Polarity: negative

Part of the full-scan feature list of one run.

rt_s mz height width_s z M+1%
977 699.507 7.6e1 14 1 49
977 711.519 6.5e1 6 - -
977 669.508 1.3e2 4 - -
978 931.675 6.7e1 4 1 60
978 714.483 7.4e1 11 - -
979 575.441 8.9e1 5 - -
980 495.341 1.3e2 6 1 38
980 164.837 7.3e1 40 - -
980 670.514 7.2e1 17 - -
980 197.807 2.1e2 53 - -
981 221.845 7.7e1 4 - -
981 931.657 6.5e1 3 - -
982 832.625 1.2e2 21 - -
982 219.845 8.7e1 4 - -
983 162.838 1.6e2 20 - -
983 681.517 8.9e1 13 - -
984 199.805 1.2e2 15 - -
984 160.841 1.9e2 54 - -
985 931.675 7.0e1 7 - -
985 901.665 2.3e2 12 - -
985 655.502 1.2e2 4 - -
986 423.324 1.5e2 4 - -
986 712.508 1.1e2 11 - -
986 614.469 7.3e1 5 - -
986 681.522 7.8e1 4 - -
987 495.309 8.0e2 6 1 36
987 669.516 1.5e2 21 - -
987 614.460 7.5e1 8 1 42
988 711.502 2.0e2 12 - -
988 714.479 8.7e1 6 1 63
988 889.665 1.2e2 9 1 48
988 467.323 1.0e2 11 - -
990 613.461 1.7e2 11 - -
990 847.615 6.6e1 7 - -
991 872.645 7.5e1 4 - -
991 655.502 1.1e2 10 - -
991 509.341 9.6e1 3 1 36
992 523.343 2.3e2 5 - -
992 524.353 8.1e1 6 - -
992 219.846 6.7e1 7 - -
992 801.574 6.5e1 9 - -
994 846.615 1.4e2 6 - -
994 871.656 1.3e2 18 - -
994 699.502 9.7e1 11 - -
994 451.314 1.7e3 4 1 37
994 714.493 7.6e1 6 - -
995 889.655 1.5e2 7 - -
995 873.652 1.4e2 13 - -
995 932.669 8.0e1 12 - -
996 684.518 2.5e2 5 - -
996 467.343 3.0e2 3 1 27
997 933.670 6.5e1 19 - -
998 832.631 1.1e2 4 1 51
998 773.573 9.0e1 6 - -
1001 563.452 7.5e1 8 1 41
1001 655.507 1.1e2 8 - -
1001 695.515 7.8e1 10 - -
1001 681.512 7.4e1 4 - -
1001 805.593 6.6e1 7 - -
1002 817.602 1.6e2 27 - -
1002 872.650 1.2e2 6 - -
1002 905.686 1.2e2 22 - -
1002 714.494 8.3e1 8 - -
1002 1021.704 7.7e1 37 - -
1002 781.616 6.8e1 6 - -
1002 713.500 1.5e2 49 - -
1002 847.619 8.0e1 8 - -
1003 685.506 1.4e2 13 - -
1003 693.521 1.0e2 8 1 57
1003 919.671 9.2e1 8 - -
1003 871.652 1.7e2 13 1 65
1003 899.638 6.9e1 4 - -
1004 905.678 1.3e2 19 - -
1004 509.330 9.9e1 5 - -
1004 541.431 6.6e1 4 - -
1005 918.665 1.3e2 22 - -
1005 789.553 1.2e2 15 - -
1005 815.595 4.1e2 19 1 62
1005 467.321 1.2e2 4 - -
1005 923.627 8.6e1 6 - -
1005 773.564 6.7e1 11 - -
1005 541.421 6.5e1 9 - -
1006 671.504 1.6e2 12 - -
1006 790.553 7.6e1 10 - -
1007 922.628 9.9e1 4 - -
1007 714.509 8.5e1 5 - -
1007 452.321 7.8e1 4 - -
1009 136.891 1.1e2 12 - -
1009 134.865 1.1e2 34 - -
1010 681.510 7.9e1 7 - -
1010 827.592 7.5e1 4 - -
1010 818.612 6.5e1 6 - -
1011 831.618 2.3e2 93 1 75
1011 860.651 2.3e2 11 - -
1011 714.500 8.4e1 3 - -
1011 818.597 7.3e1 6 - -
1011 874.666 1.9e2 18 - -
1011 930.669 1.7e2 23 - -
1011 711.518 1.1e2 14 - -
1011 781.601 8.3e1 11 1 57
1011 1007.716 6.6e1 5 - -
1012 860.634 2.9e2 11 - -
1012 829.607 1.8e2 12 1 69
1012 467.328 1.5e2 5 1 32
1012 890.657 1.0e2 14 - -
1012 803.576 9.2e1 22 - -
1012 655.499 1.1e2 11 - -
1012 924.629 7.4e1 15 - -
1013 921.626 1.7e2 15 1 73
1013 136.889 1.0e2 4 - -
1013 945.685 7.4e1 8 - -
1013 452.331 1.1e2 12 1 42
1014 481.341 1.6e2 6 1 40
1014 861.642 1.3e2 22 - -
1014 405.270 1.1e2 6 1 33
1014 437.338 9.0e2 4 1 35
1014 134.866 9.8e1 6 - -
1014 925.640 6.7e1 8 - -
1015 405.266 1.1e2 9 1 34
1015 1007.700 7.4e1 10 - -
1015 714.504 7.0e1 4 - -
1015 577.447 1.4e2 7 - -
1016 160.843 9.6e1 5 - -
1016 919.665 8.7e1 3 - -
1016 801.583 7.0e1 5 1 79
1016 1035.717 7.0e1 4 1 76
1017 859.630 4.5e2 10 - -
1017 467.321 1.1e2 6 - -
1019 871.643 9.8e1 3 - -
1019 943.667 6.5e1 4 - -
1020 925.627 7.1e1 5 - -
1021 495.341 4.7e2 6 - -
1021 711.529 1.2e2 7 - -
1021 801.595 6.6e1 16 - -
1022 697.512 7.1e2 7 1 51
1022 684.511 2.5e2 68 - -
1022 921.632 1.2e2 7 - -
1022 681.514 7.6e1 9 - -
1022 833.618 7.5e1 8 - -
1022 922.616 7.4e1 3 - -
1022 957.679 7.0e1 10 - -
1022 944.677 6.5e1 17 - -
1022 827.592 6.5e1 6 - -
1022 465.323 2.9e3 3 - -
1022 466.333 1.2e3 2 - -
1022 923.631 1.8e2 28 - -
1022 931.675 1.8e2 50 1 63
1022 136.890 1.4e2 8 1 15
1022 134.862 1.2e2 8 - -
1022 655.503 1.1e2 30 1 54
1022 871.656 1.0e2 7 - -
1022 585.368 1.0e2 4 - -
1022 945.668 1.0e2 11 1 50
1022 843.604 8.3e1 11 1 60
1022 1007.700 7.4e1 5 - -
1022 686.492 7.3e1 5 - -
1023 699.499 5.8e2 7 1 49
1023 899.653 1.3e2 23 - -
1023 199.806 1.0e2 10 - -
1023 714.500 7.2e1 6 - -
1023 681.506 6.7e1 7 - -
1023 795.594 6.7e1 21 1 72
1023 1036.708 6.4e1 6 - -
1023 874.670 3.0e2 14 1 48
1023 685.500 1.5e2 7 - -
1023 905.677 1.2e2 13 - -
1024 479.312 9.4e2 4 1 37
1024 115.916 4.2e2 153 - -
1024 924.641 1.2e2 22 1 92
1024 863.631 6.4e1 3 - -
1024 832.616 1.3e2 15 - -
1024 900.658 1.0e2 33 - -
1024 736.550 8.5e1 6 - -
1024 1035.705 8.4e1 19 - -
1024 135.895 6.9e1 11 - -
1025 789.564 7.0e1 9 - -
1025 263.164 8.9e1 38 - -
1025 755.605 8.5e1 4 - -
1026 787.552 1.7e2 3 1 72
1026 349.238 6.9e1 5 - -
1027 481.327 1.2e3 7 1 35
1027 527.442 8.5e2 10 1 40
1027 930.669 1.4e2 6 - -
1028 873.666 4.6e2 64 - -
1028 571.381 1.1e2 5 - -
1028 924.633 9.4e1 3 - -
1028 773.579 1.6e2 6 - -
1028 846.621 1.5e2 28 - -
1028 795.587 7.1e1 5 - -
1029 725.542 1.2e2 3 - -
1029 775.573 8.7e1 9 1 44
1030 451.348 1.0e3 3 1 34
1030 859.643 3.9e2 22 - -
1030 753.610 3.1e2 16 1 63
1030 405.268 1.3e2 49 - -
1030 861.638 1.1e2 28 - -
1030 686.508 7.0e1 22 - -
1030 735.553 2.4e2 18 1 55
1030 773.585 1.5e2 14 1 57
1030 787.569 1.3e2 3 1 50
